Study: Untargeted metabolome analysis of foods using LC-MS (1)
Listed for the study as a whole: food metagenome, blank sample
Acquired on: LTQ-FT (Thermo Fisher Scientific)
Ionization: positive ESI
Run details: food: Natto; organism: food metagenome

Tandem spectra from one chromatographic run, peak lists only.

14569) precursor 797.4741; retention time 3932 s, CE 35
x=365.4445 y=6 / x=405.4075 y=7 / x=406.4660 y=11 / x=423.3977 y=45 / x=424.3304 y=44 / x=441.2745 y=54 / x=442.2912 y=47 / x=581.3505 y=24 / x=582.4869 y=20 / x=599.3258 y=100 / x=600.3844 y=100 / x=617.1313 y=16 / x=618.1521 y=14

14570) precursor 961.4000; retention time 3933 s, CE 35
x=476.2091 y=51 / x=512.6524 y=13 / x=531.7414 y=12 / x=543.3612 y=19 / x=544.4339 y=58 / x=561.2737 y=34 / x=570.2739 y=49 / x=586.8376 y=76 / x=640.6708 y=90 / x=642.5524 y=64 / x=654.1996 y=27 / x=673.6704 y=13 / x=696.7476 y=71 / x=701.3703 y=23 / x=714.3653 y=100 / x=756.1387 y=35 / x=785.4332 y=33 / x=787.5099 y=36 / x=797.2568 y=49 / x=801.5657 y=35 / x=829.4849 y=66 / x=830.4301 y=78 / x=847.4763 y=15 / x=848.5181 y=25 / x=882.8034 y=13 / x=883.9173 y=52 / x=886.2964 y=58 / x=917.6445 y=46 / x=923.9476 y=77 / x=930.0435 y=70

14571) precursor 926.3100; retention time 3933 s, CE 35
x=367.3486 y=16 / x=423.5069 y=77 / x=659.1602 y=52 / x=682.3435 y=65 / x=698.2595 y=100 / x=777.5112 y=64 / x=795.3364 y=35

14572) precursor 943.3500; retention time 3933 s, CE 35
x=429.1678 y=21 / x=739.7208 y=20 / x=798.8923 y=100 / x=876.6122 y=20

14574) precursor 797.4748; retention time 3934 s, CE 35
x=423.3463 y=23 / x=424.3413 y=37 / x=441.4401 y=13 / x=442.4019 y=32 / x=582.4391 y=31 / x=599.3218 y=32 / x=600.3845 y=100 / x=616.9769 y=5 / x=617.8209 y=9 / x=636.0358 y=4 / x=770.5423 y=5

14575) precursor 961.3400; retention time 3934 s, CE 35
x=503.3356 y=29 / x=546.4388 y=29 / x=760.4357 y=26 / x=789.1671 y=28 / x=802.7683 y=27 / x=804.2072 y=14 / x=829.7704 y=27 / x=876.8596 y=47 / x=942.3748 y=55 / x=946.2915 y=100 / x=954.0340 y=14

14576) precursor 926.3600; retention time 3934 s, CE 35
x=636.4974 y=84 / x=779.5551 y=100

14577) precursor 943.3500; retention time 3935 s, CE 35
x=479.1332 y=100 / x=912.8943 y=26

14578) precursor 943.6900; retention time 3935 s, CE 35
x=304.9884 y=9 / x=379.3735 y=4 / x=405.4381 y=6 / x=423.0209 y=5 / x=441.2741 y=40 / x=462.2282 y=6 / x=580.9702 y=8 / x=599.3244 y=62 / x=605.0991 y=16 / x=616.6849 y=8 / x=617.2875 y=33 / x=620.9819 y=4 / x=634.9785 y=7 / x=763.0687 y=8 / x=781.1611 y=14 / x=796.6954 y=14 / x=797.3263 y=100

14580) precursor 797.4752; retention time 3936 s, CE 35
x=405.9186 y=4 / x=423.1693 y=23 / x=424.3665 y=48 / x=441.4436 y=30 / x=442.3475 y=25 / x=582.3978 y=26 / x=599.1893 y=30 / x=600.3112 y=100 / x=617.6487 y=5 / x=618.3314 y=12

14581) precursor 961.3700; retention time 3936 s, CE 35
x=300.8719 y=9 / x=388.2136 y=10 / x=410.2463 y=33 / x=477.5526 y=8 / x=526.5812 y=20 / x=546.6580 y=61 / x=615.6177 y=36 / x=626.1002 y=100 / x=629.3713 y=39 / x=646.1849 y=17 / x=661.4486 y=17 / x=674.3607 y=34 / x=699.2368 y=16 / x=716.6342 y=88 / x=740.9123 y=85 / x=764.2189 y=28 / x=770.3326 y=18 / x=802.1053 y=32 / x=802.7702 y=43 / x=829.3914 y=19 / x=831.2123 y=20 / x=838.7289 y=37 / x=855.6462 y=34 / x=862.5594 y=25 / x=865.1631 y=18 / x=868.9983 y=25 / x=882.9269 y=51 / x=890.6813 y=58 / x=942.5352 y=44

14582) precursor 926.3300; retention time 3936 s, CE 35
x=423.5319 y=50 / x=653.1065 y=42 / x=681.3807 y=51 / x=917.7346 y=100

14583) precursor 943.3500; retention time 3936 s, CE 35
x=378.2017 y=64 / x=546.4169 y=100

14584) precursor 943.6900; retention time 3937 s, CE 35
x=387.1023 y=7 / x=423.3624 y=23 / x=441.3581 y=24 / x=599.3873 y=100 / x=605.0571 y=15 / x=616.9099 y=19 / x=781.2501 y=8 / x=797.0863 y=72 / x=925.0649 y=7

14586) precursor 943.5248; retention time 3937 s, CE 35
x=423.3027 y=21 / x=424.3895 y=5 / x=441.2675 y=33 / x=442.3409 y=7 / x=581.3745 y=8 / x=599.2935 y=65 / x=600.2861 y=14 / x=605.2087 y=15 / x=617.1042 y=46 / x=618.1747 y=7 / x=634.9850 y=10 / x=763.0765 y=6 / x=781.1218 y=8 / x=797.1967 y=100 / x=798.3661 y=24 / x=925.0669 y=4

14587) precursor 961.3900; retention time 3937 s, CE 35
x=345.3044 y=22 / x=476.2647 y=62 / x=509.0923 y=11 / x=524.0567 y=48 / x=550.5245 y=31 / x=589.3527 y=66 / x=617.5757 y=24 / x=780.3508 y=9 / x=798.7318 y=39 / x=839.6204 y=35 / x=883.4320 y=41 / x=925.3754 y=10 / x=927.0760 y=13 / x=943.8937 y=18 / x=949.0342 y=100

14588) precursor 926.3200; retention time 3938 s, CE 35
x=340.7120 y=11 / x=415.2563 y=13 / x=422.2970 y=27 / x=562.4447 y=100

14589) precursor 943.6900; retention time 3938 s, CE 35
x=377.3383 y=9 / x=411.2779 y=4 / x=413.4835 y=4 / x=423.2751 y=27 / x=441.4305 y=26 / x=539.1903 y=8 / x=581.5307 y=6 / x=599.3171 y=60 / x=604.4345 y=8 / x=617.0187 y=26 / x=745.0816 y=5 / x=767.2473 y=9 / x=797.2608 y=100 / x=925.0852 y=5

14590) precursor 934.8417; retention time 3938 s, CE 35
x=364.3239 y=54 / x=534.4563 y=100

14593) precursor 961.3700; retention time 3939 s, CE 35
x=429.5006 y=33 / x=445.0634 y=100 / x=514.5583 y=27 / x=737.4064 y=14 / x=785.4973 y=22 / x=863.5891 y=55 / x=864.3845 y=98

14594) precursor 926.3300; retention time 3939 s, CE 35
x=421.2135 y=100 / x=578.2267 y=26 / x=890.5131 y=37

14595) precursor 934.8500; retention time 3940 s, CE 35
x=538.9869 y=100 / x=560.2319 y=30 / x=599.9081 y=28 / x=853.0930 y=59

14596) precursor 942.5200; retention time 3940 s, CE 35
x=732.6951 y=100

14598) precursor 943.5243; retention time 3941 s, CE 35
x=423.3245 y=26 / x=424.4083 y=21 / x=441.3223 y=36 / x=442.3448 y=28 / x=458.8864 y=5 / x=581.4028 y=14 / x=582.4224 y=9 / x=599.3459 y=57 / x=600.3109 y=59 / x=605.0677 y=11 / x=606.1615 y=11 / x=616.5512 y=7 / x=617.2022 y=31 / x=618.1917 y=27 / x=635.0162 y=8 / x=636.1457 y=10 / x=763.2296 y=6 / x=779.1271 y=4 / x=781.1376 y=7 / x=782.1170 y=6 / x=797.1813 y=71 / x=798.1882 y=100 / x=926.2066 y=5

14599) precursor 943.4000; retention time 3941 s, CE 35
x=418.0615 y=86 / x=524.5764 y=100 / x=604.7656 y=73

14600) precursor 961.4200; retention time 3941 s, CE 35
x=552.2629 y=35 / x=560.9861 y=22 / x=759.2464 y=12 / x=787.8185 y=20 / x=801.8855 y=52 / x=814.4669 y=20 / x=829.4088 y=17 / x=830.2269 y=22 / x=833.5107 y=48 / x=847.8568 y=25 / x=867.2092 y=35 / x=901.8067 y=9 / x=907.7790 y=52 / x=939.3909 y=100

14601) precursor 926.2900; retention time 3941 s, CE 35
x=696.6452 y=54 / x=767.1563 y=100 / x=825.6488 y=57 / x=858.3691 y=52

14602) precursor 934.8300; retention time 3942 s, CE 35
x=661.6540 y=100 / x=916.8675 y=33

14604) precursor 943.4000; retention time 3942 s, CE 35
x=316.6144 y=60 / x=423.5950 y=100

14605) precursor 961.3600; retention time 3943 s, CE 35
x=313.3290 y=84 / x=424.4936 y=36 / x=476.2999 y=42 / x=578.0173 y=15 / x=600.5061 y=92 / x=601.1766 y=16 / x=617.8437 y=17 / x=647.2691 y=43 / x=661.2507 y=26 / x=673.8135 y=20 / x=698.4545 y=64 / x=716.4948 y=26 / x=733.7004 y=9 / x=753.6971 y=30 / x=778.2625 y=15 / x=813.2956 y=18 / x=844.4662 y=99 / x=872.1666 y=15 / x=883.1312 y=25 / x=918.1644 y=100 / x=923.3544 y=15 / x=943.4868 y=42

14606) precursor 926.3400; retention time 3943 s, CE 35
x=393.1895 y=66 / x=581.8019 y=96 / x=598.8703 y=100 / x=806.8300 y=34

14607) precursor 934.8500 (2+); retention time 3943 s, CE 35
x=817.7408 y=15 / x=1408.2065 y=8 / x=1759.3175 y=23 / x=1778.1998 y=20 / x=1786.6029 y=29 / x=1789.3040 y=42 / x=1792.3098 y=10 / x=1798.8959 y=8 / x=1799.9740 y=7 / x=1802.8914 y=4 / x=1826.7750 y=60 / x=1828.4685 y=7 / x=1829.4666 y=89 / x=1847.4290 y=5 / x=1848.5627 y=5 / x=1850.2155 y=18 / x=1852.6418 y=47 / x=1858.1072 y=11 / x=1859.3959 y=32 / x=1860.8671 y=9 / x=1865.3815 y=8 / x=1866.9413 y=5 / x=1868.9012 y=59 / x=1870.0911 y=100

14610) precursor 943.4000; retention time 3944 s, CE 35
x=604.4547 y=100 / x=729.5190 y=28 / x=830.6883 y=54 / x=876.4645 y=14

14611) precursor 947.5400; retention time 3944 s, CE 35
x=729.3676 y=87 / x=842.8408 y=100 / x=918.1178 y=77

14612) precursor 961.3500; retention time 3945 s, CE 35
x=543.4424 y=94 / x=590.7514 y=24 / x=656.0789 y=100 / x=673.4836 y=70 / x=844.7236 y=76 / x=858.1459 y=54 / x=885.2712 y=30 / x=914.3199 y=34

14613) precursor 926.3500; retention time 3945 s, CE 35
x=826.5037 y=100

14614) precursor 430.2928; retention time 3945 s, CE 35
x=287.2786 y=23 / x=313.2830 y=58 / x=384.2913 y=31 / x=412.3004 y=100

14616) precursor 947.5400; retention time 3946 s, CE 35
x=418.9504 y=5 / x=773.1854 y=13 / x=816.8367 y=16 / x=917.7894 y=100

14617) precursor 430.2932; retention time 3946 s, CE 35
x=286.8134 y=6 / x=313.2863 y=52 / x=384.2990 y=32 / x=412.2654 y=100

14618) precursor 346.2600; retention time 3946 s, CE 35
x=328.3258 y=100
